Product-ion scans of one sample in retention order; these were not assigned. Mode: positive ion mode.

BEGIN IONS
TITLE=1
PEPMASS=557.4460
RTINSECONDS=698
95.0863 5
139.0739 5
158.0219 7
165.0584 5
223.0950 8
224.1708 5
245.1906 5
268.1512 5
288.1267 4
312.2877 6
340.2387 4
487.2491 4
501.4232 6
554.4214 9
554.5319 4
555.2851 7
555.3840 35
557.4390 100
END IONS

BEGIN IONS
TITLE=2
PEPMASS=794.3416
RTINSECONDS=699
122.0903 10
205.1539 9
520.1658 9
594.3267 9
702.2607 10
703.2550 10
716.3000 24
717.3043 12
718.2918 24
719.3030 9
744.2916 31
776.3192 39
777.3126 18
778.3227 15
791.5356 17
792.5326 14
792.6949 9
794.3298 100
END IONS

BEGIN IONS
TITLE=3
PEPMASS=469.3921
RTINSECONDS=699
105.0697 5
110.0636 3
135.0737 7
213.0855 5
237.1148 5
427.3580 3
429.3239 4
436.7352 5
449.2192 4
449.3333 3
459.4585 5
466.2350 7
466.4491 4
467.2207 5
467.3426 5
467.3874 5
467.5229 4
469.3855 100
END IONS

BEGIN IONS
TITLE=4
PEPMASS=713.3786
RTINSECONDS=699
448.2212 2
475.2090 5
476.2142 2
501.2323 2
503.2453 2
507.2761 2
518.2598 2
534.2556 4
535.2695 37
536.2719 14
537.2730 3
547.2266 2
548.2418 6
549.2458 6
550.2471 2
685.3705 3
686.3741 3
713.3696 100
END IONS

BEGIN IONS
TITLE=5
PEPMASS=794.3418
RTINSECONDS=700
184.0734 11
643.2527 8
675.2520 11
702.2457 10
716.2924 19
717.3030 11
718.2929 11
719.2804 9
734.2687 11
735.2792 9
744.2857 22
745.3029 13
746.2907 9
746.3108 9
759.3388 8
776.3224 19
778.3175 17
794.3304 100
END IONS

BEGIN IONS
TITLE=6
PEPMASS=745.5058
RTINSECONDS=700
199.1493 53
295.1605 69
311.3024 51
333.2021 44
491.3398 52
534.2568 60
535.2723 72
536.2675 51
663.4905 73
682.4806 42
685.4766 86
686.4857 81
741.4031 100
742.4073 98
742.5131 48
742.7328 45
743.3973 60
743.5042 99
END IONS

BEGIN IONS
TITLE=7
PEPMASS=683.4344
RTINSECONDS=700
309.0862 22
311.0952 17
327.0982 14
337.0778 22
355.0919 43
356.0923 20
377.3164 12
385.1043 26
386.1071 11
387.1173 13
403.1135 20
405.1273 100
406.1299 41
679.5050 15
679.5638 11
680.4332 20
680.5112 19
681.4060 77
END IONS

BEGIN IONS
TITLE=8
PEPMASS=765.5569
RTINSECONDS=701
139.0855 33
144.0477 50
147.1191 64
195.0000 39
283.1215 34
296.2327 50
330.1599 48
341.2368 44
749.5643 47
761.4909 51
761.5969 47
762.3793 43
762.4656 55
762.5699 42
762.7751 58
763.3947 59
763.4686 93
763.5786 100
END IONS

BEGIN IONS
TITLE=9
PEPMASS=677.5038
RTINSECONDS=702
193.0838 6
215.0606 4
237.0755 4
239.0896 7
279.0834 5
366.2758 2
385.0956 5
403.1071 4
425.3531 3
505.2684 5
561.3459 3
617.3975 3
618.3998 2
619.4193 3
674.4676 7
675.4611 6
675.6501 3
677.4971 100
END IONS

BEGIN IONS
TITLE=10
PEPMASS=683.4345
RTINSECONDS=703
309.0879 37
310.0909 9
311.1002 19
327.0945 14
331.0944 12
345.1079 8
355.0931 46
363.1209 11
385.0995 13
387.1193 11
403.1067 14
405.1292 100
406.1487 20
407.1509 12
679.4337 14
681.4068 14
681.4825 12
683.4271 15
END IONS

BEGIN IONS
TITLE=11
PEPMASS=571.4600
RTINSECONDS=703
110.0651 6
185.1297 9
213.2161 7
264.0860 7
332.1574 6
386.2846 6
401.3047 6
443.2051 6
476.3498 9
553.4018 7
555.3828 6
568.2449 7
568.3581 7
568.4579 9
569.3072 12
569.4164 17
569.5256 6
571.4523 100
END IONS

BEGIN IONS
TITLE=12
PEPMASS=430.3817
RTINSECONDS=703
133.1054 29
137.1353 32
145.0983 22
157.0989 29
159.1157 44
161.1262 42
175.1123 32
177.1245 23
189.1250 25
203.1477 35
269.1290 19
271.2048 24
393.3557 23
411.3631 23
412.3603 21
427.3672 100
428.3654 33
430.3763 89
END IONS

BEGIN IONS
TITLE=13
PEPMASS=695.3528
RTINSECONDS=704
422.2477 11
465.2307 7
503.2411 18
521.2585 8
539.2515 8
549.2509 11
563.2991 11
566.2511 8
580.3007 19
581.3087 12
582.3047 8
592.3088 7
635.2805 14
677.3362 12
678.3286 8
693.4639 17
693.5128 10
695.3428 100
END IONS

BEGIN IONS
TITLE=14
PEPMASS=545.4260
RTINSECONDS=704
137.1364 22
141.1676 20
172.0727 37
181.1972 20
229.1036 38
233.0927 20
237.2577 23
275.2025 38
293.2074 45
363.4055 32
381.4079 100
382.4087 59
419.2773 20
526.4201 22
542.4334 32
543.3649 25
543.3820 24
543.3973 23
END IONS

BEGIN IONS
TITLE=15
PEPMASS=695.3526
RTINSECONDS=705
422.2533 6
465.2311 7
495.2797 8
503.2450 11
521.2527 7
563.3022 11
580.3027 17
581.3060 11
589.2903 6
591.2889 7
635.2884 7
653.2881 7
677.3373 7
691.5165 6
692.4722 8
693.4696 7
693.5403 7
695.3442 100
END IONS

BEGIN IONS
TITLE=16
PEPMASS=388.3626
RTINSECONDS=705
105.0705 35
122.0968 6
147.0856 6
149.0237 15
153.1700 6
179.1422 6
249.2594 6
284.2975 4
369.3455 4
386.3462 4
388.3594 100
END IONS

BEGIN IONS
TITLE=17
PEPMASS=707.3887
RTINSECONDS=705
139.0859 15
495.2752 11
503.2475 12
535.2713 29
536.2712 32
539.2676 44
540.2701 16
541.2697 10
565.2512 11
581.3118 65
582.3177 26
625.3025 40
626.3062 13
703.3675 12
704.3740 12
705.5052 16
705.5635 15
707.3803 100
END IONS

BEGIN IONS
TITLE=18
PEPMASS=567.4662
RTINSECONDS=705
133.0997 11
135.1176 11
147.1143 9
159.1162 9
173.1329 8
181.0481 12
207.0652 14
211.0574 9
213.0757 11
225.1629 11
249.1539 9
255.1644 8
285.1385 9
309.1329 10
476.3629 17
564.3046 14
565.4063 31
567.4600 100
END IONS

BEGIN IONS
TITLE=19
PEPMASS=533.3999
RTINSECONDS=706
52.9661 7
109.1015 8
133.1013 6
138.0516 31
185.0921 14
207.0726 6
249.1185 6
259.2705 7
275.2026 6
284.2949 5
311.2938 5
403.3896 5
491.3395 9
516.4434 8
531.3640 9
531.3965 7
531.4431 8
533.3948 100
END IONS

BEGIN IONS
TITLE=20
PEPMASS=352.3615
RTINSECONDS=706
93.0706 6
144.0932 7
149.1356 7
170.1558 6
174.1309 7
284.2895 9
350.1863 7
352.3592 100
END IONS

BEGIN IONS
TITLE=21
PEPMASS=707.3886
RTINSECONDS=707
139.0868 28
187.1134 11
462.2334 19
503.2419 17
504.2450 15
535.2683 17
536.2695 19
539.2662 45
540.2729 13
563.3035 12
581.3141 100
582.3137 43
625.3071 39
626.3076 18
703.5013 11
704.3723 13
705.4923 15
707.3793 93
END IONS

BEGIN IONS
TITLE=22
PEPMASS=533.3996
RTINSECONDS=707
124.0392 4
132.8985 5
133.0984 4
138.0534 23
185.0984 7
207.0722 16
208.0772 3
245.2581 3
249.1257 6
334.2891 5
491.3357 6
514.4086 5
530.3753 4
530.4360 6
531.3354 5
531.4189 7
531.5256 4
533.3932 100
END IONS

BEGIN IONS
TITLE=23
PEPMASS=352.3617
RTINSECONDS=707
135.1156 100
303.3170 88
END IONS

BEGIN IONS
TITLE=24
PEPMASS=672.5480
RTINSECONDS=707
237.0784 48
244.1272 37
335.2147 44
401.2657 37
489.2257 47
529.3797 42
587.2386 48
610.4638 41
617.4094 37
629.2880 100
633.3298 61
652.4975 39
655.5025 79
669.4720 68
670.4586 66
670.5117 55
670.6335 48
672.5397 88
END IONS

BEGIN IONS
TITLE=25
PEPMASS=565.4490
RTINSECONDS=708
145.1010 18
159.1174 14
173.1358 15
195.1172 11
197.1313 14
209.1303 10
241.1923 11
253.0693 13
255.1718 11
275.1872 12
277.1956 10
315.1764 32
433.2020 10
476.3640 39
477.3770 13
563.3042 32
563.4224 18
565.4429 100
END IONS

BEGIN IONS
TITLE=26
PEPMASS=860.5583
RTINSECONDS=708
146.1114 6
197.1357 8
261.0797 10
296.1702 8
303.1247 11
321.1239 8
332.1880 14
355.1680 7
378.1917 10
381.3420 7
505.4624 7
741.5056 8
800.5304 15
801.5489 7
857.5605 7
858.5364 24
858.7161 10
860.5514 100
END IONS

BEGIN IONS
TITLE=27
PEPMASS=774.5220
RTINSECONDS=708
161.1283 31
231.1011 27
259.0949 28
277.1040 39
286.1434 31
288.1592 27
295.1256 37
306.1758 27
316.1536 43
334.1691 48
335.1708 29
602.3709 26
619.2917 39
712.4854 31
714.4987 49
771.4708 42
771.7418 34
772.4979 100
END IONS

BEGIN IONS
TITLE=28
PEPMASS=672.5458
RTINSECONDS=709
139.0844 41
165.0545 32
210.0781 32
220.1398 33
228.0829 42
239.0914 38
250.1409 39
335.2146 44
403.2306 46
421.2541 82
447.2134 40
459.3214 44
529.3685 48
610.4623 35
655.5085 54
656.5034 35
670.4862 37
672.5470 100
END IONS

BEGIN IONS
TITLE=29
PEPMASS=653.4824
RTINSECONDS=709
139.0895 13
239.0946 15
381.3294 10
399.2362 13
477.2262 11
529.3658 17
550.2542 25
551.2610 16
579.2168 11
592.3007 34
593.3064 21
609.2634 24
634.6353 12
650.5015 11
651.3177 100
651.4509 32
651.5051 18
653.4792 31
END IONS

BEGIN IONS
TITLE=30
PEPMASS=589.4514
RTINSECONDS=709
127.0362 2
167.0684 4
177.0872 2
186.0876 3
193.0501 3
195.0652 4
199.0930 2
211.0611 3
213.0750 7
215.0919 3
229.0676 2
337.1624 4
367.1330 3
463.3035 3
479.2626 4
481.2683 5
533.3820 3
589.4445 100
END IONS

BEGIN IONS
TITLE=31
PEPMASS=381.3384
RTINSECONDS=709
224.1429 4
311.6816 5
378.3780 9
379.2378 6
379.3026 8
379.3749 12
381.3345 100
END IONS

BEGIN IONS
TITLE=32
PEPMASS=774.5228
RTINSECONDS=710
194.1201 8
233.1199 8
249.1126 10
277.1101 9
288.1589 8
295.1147 12
306.1684 9
334.1663 18
374.1587 7
600.3776 10
602.3697 8
619.2847 8
662.3802 10
712.4745 10
714.4934 16
772.4961 32
772.7492 8
774.5112 100
END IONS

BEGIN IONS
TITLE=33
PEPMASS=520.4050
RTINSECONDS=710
97.0657 5
133.1024 5
163.1127 9
172.9751 4
191.1070 15
192.1109 5
209.1186 6
232.1322 5
241.0693 17
250.1426 22
278.1383 15
297.1446 6
379.7304 4
398.2826 4
429.7353 4
517.3687 5
518.4015 5
520.4001 100
END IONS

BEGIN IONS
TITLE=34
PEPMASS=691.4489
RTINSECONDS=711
205.0857 38
206.0936 28
223.0990 27
233.0777 20
251.0906 100
252.0972 21
261.1026 14
325.1661 21
407.1643 24
459.2649 16
519.2893 60
520.2967 21
579.3149 24
631.4139 30
633.4357 15
688.4805 52
689.4715 31
689.5020 38
END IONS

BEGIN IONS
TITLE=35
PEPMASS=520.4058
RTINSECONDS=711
149.0975 10
191.1081 11
192.1063 6
232.1301 6
241.0654 8
250.1428 43
251.1452 7
271.1562 5
278.1404 7
293.1869 5
296.1437 9
297.1531 6
345.2748 5
397.3075 5
398.2926 5
459.4326 5
465.2311 5
520.3986 100
END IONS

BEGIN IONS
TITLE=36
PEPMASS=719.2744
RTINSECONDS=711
245.1500 54
501.1803 75
527.2177 59
553.2355 61
555.2422 57
559.1823 51
569.2690 57
571.2726 58
597.2490 71
616.2572 96
617.2600 61
618.2485 50
656.2737 87
657.2804 69
658.2786 82
716.5729 71
717.4639 95
717.5212 100
END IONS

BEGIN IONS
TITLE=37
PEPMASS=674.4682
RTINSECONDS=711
131.0863 17
215.0845 13
221.1407 15
253.0977 14
294.1345 25
323.2970 13
335.2214 40
391.2744 18
392.2782 19
422.2559 13
477.3199 23
551.3392 14
573.2809 13
671.4631 30
671.5101 31
672.4811 36
672.5369 39
674.4636 100
END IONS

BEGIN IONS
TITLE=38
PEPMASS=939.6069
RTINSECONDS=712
151.0894 2
260.1591 2
414.2461 1
415.1682 3
429.3491 1
469.3815 1
471.2347 1
472.2447 2
473.2494 2
527.2969 1
528.3124 2
535.2589 2
658.3000 2
749.4277 2
935.6364 4
936.6375 5
937.5956 2
939.5950 100
END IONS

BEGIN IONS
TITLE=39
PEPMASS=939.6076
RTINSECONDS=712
219.1750 2
220.1772 2
415.1808 2
471.2318 2
472.2455 2
527.2953 4
528.2985 2
535.2667 1
564.2277 2
584.3596 2
620.3034 1
732.4238 2
749.4263 2
935.6475 4
936.6497 3
937.5939 2
937.6365 2
939.5955 100
END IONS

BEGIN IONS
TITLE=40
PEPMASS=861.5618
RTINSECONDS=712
149.0586 17
163.1119 24
219.1716 21
415.1755 80
416.1790 38
471.2381 100
472.2369 22
527.3019 89
528.3017 40
563.2265 17
637.2975 42
675.3540 16
693.3633 80
694.3615 24
731.4144 23
749.4240 54
750.4263 20
861.5515 26
END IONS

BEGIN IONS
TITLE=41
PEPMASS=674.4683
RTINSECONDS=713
105.0733 15
139.0875 14
155.0668 13
239.1068 16
294.1308 24
391.2784 23
417.2876 13
515.2464 17
531.2408 20
533.2613 15
551.2659 17
573.2877 24
593.3171 15
611.4640 13
661.3452 28
671.4870 27
672.4606 20
674.4595 100
END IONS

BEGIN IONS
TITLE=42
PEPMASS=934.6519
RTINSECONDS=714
219.1742 24
415.1768 59
416.1768 23
471.2375 82
527.3004 59
528.3045 39
563.2269 27
564.2283 15
583.3655 20
584.3683 13
619.2871 15
639.4272 17
675.3542 23
731.4125 22
749.4243 24
750.4304 17
931.5904 16
934.6395 100
END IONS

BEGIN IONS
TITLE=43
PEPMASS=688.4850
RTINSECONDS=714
177.0932 12
187.0759 14
205.0854 35
223.0995 26
233.0816 28
251.0922 100
252.0981 17
269.1024 34
325.1651 26
459.2699 12
519.2968 27
572.4006 13
576.3553 12
579.3185 17
631.4182 24
632.4264 15
686.4619 20
688.4755 65
END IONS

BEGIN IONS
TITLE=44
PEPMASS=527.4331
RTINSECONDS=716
126.0522 6
127.8414 9
128.1047 9
149.0989 8
169.0501 20
181.0983 8
184.0991 9
187.0595 22
202.1013 12
229.1061 10
394.3747 7
451.3353 12
485.7821 7
510.4163 9
525.2805 20
525.3656 16
525.4194 13
527.4271 100
END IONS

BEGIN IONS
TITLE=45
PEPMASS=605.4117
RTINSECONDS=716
109.0638 30
111.8500 32
128.1055 45
205.0798 45
225.0774 50
233.0858 33
493.2739 86
503.2473 47
504.2405 45
545.3885 42
564.3116 37
565.2418 41
591.5111 35
602.3945 50
602.4394 58
603.4058 78
603.4571 100
603.5773 38
END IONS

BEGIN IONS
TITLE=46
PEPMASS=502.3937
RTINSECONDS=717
99.0904 2
111.1150 2
133.0977 3
147.1157 2
167.0354 4
193.0457 20
194.0491 2
201.1598 2
206.0787 4
224.0891 100
225.0915 13
242.0947 3
297.1264 2
333.2044 4
348.2598 2
396.1657 2
500.3642 2
502.3870 46
END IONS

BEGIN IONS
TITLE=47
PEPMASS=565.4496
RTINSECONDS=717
133.0977 7
146.1148 9
176.1042 6
204.1012 9
243.1082 6
249.1489 6
281.2092 8
310.3003 6
315.1821 13
387.2057 6
442.3204 7
508.3920 8
548.4940 6
562.4102 12
563.2462 8
563.3803 9
563.4458 7
565.4421 100
END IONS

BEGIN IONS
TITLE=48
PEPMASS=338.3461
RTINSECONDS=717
116.1057 97
145.1021 98
179.1790 93
256.2690 66
303.3127 67
318.8852 100
319.2882 77
329.0402 98
END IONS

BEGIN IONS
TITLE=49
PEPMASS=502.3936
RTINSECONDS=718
98.0612 3
142.0827 4
146.0572 4
192.0644 3
193.0486 38
194.0441 4
195.0494 5
206.0834 12
207.0882 3
224.0902 100
225.0912 21
301.2117 3
333.1963 4
343.2575 5
361.2047 3
404.2824 5
499.3596 3
502.3871 81
END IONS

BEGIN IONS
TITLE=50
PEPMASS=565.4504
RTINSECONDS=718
164.0751 5
169.0454 7
251.1590 6
253.1675 5
264.2735 5
265.2695 7
433.2497 4
441.3127 7
454.2978 5
465.2971 5
481.2560 5
542.2722 6
548.5060 8
549.5095 5
562.4084 5
563.4025 8
563.4427 10
565.4431 100
END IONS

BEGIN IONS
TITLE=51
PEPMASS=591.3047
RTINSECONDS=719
421.2372 2
476.2238 12
477.2314 3
493.2607 4
503.2427 47
504.2461 14
505.2517 4
521.2556 25
522.2568 9
523.2573 4
532.2513 2
549.2471 10
550.2510 5
563.3012 18
564.3060 10
588.4263 4
589.4401 28
591.2973 100
END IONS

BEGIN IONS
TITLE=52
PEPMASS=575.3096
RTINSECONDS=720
241.2137 2
242.2172 2
315.2521 3
431.2117 2
461.2693 9
462.2708 3
463.2732 2
473.2419 2
474.2376 7
505.2575 6
506.2687 2
515.2463 3
533.2538 70
534.2576 26
535.2611 7
536.2644 2
573.4374 2
575.3020 100
END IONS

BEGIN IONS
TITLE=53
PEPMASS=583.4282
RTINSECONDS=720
151.0774 18
152.0787 9
161.0610 12
179.0702 26
189.0519 9
197.0815 24
207.0642 13
225.0762 100
226.0791 24
251.1274 8
281.1385 33
282.1414 9
299.1474 29
411.2722 42
412.2702 12
580.4700 7
581.3917 10
581.4369 9
END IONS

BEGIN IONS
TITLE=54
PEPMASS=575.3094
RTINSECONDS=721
241.2239 2
315.2517 2
431.2177 2
460.2237 5
461.2686 7
474.2429 3
490.2348 3
505.2623 5
506.2567 4
515.2449 5
532.2446 3
533.2551 79
534.2585 54
535.2626 10
572.4519 2
573.3943 4
573.4330 4
575.3024 100
END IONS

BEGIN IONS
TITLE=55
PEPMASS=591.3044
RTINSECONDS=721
419.2434 4
420.2324 6
475.2203 5
476.2165 11
477.2304 5
488.2280 4
489.2286 5
503.2433 48
504.2462 23
521.2537 31
522.2538 7
549.2491 10
550.2501 6
563.3043 19
564.3008 9
588.4185 5
589.4449 32
591.2967 100
END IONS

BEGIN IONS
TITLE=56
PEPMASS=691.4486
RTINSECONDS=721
205.0862 25
223.0952 8
233.0824 15
244.1328 7
251.0917 55
252.0939 6
269.1021 13
308.1501 8
309.1525 7
404.2007 11
516.3294 23
519.2965 9
576.3465 12
628.4547 17
631.4178 11
632.4368 7
688.4741 100
689.4797 69
END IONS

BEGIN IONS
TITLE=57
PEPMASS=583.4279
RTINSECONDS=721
133.0663 12
151.0777 12
161.0590 30
162.0638 9
179.0710 44
189.0535 29
197.0788 16
207.0646 41
225.0749 100
226.0776 17
235.1406 8
263.1266 9
281.1412 22
299.1457 32
300.1517 10
301.1530 9
411.2743 31
412.2760 9
END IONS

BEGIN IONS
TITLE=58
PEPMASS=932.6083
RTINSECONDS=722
250.1137 5
405.2360 5
427.2253 7
503.2412 6
565.2484 5
579.2473 5
639.2812 5
641.5191 5
653.2882 7
656.2806 5
900.5833 10
901.5641 5
929.5186 7
929.6078 10
929.9326 5
930.6055 7
930.7709 5
932.5986 100
END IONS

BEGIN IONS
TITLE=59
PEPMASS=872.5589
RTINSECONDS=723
326.1759 19
344.1834 13
345.1810 8
354.1678 10
372.1788 17
373.1850 9
390.1857 15
594.2632 9
605.3929 10
700.3993 11
701.4105 9
812.5227 27
813.5530 23
814.5651 12
852.4648 8
868.5739 8
869.5812 9
872.5473 100
END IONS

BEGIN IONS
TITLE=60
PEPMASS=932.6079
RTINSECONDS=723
183.1111 9
289.1046 8
313.0804 6
521.2624 6
532.2916 6
544.3811 6
565.2455 7
566.2550 11
594.2782 8
605.3947 6
606.4057 10
761.4217 7
927.6710 6
929.6138 27
930.5418 8
930.6229 12
930.6900 9
932.5939 100
END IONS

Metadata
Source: Cyanobacteria
Mass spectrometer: maXis
Preparation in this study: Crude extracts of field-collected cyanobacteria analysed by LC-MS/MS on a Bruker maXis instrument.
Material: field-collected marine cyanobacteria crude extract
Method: maXis LC-MS/MS
Dataset: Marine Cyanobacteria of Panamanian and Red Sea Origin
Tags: cyanobacteria
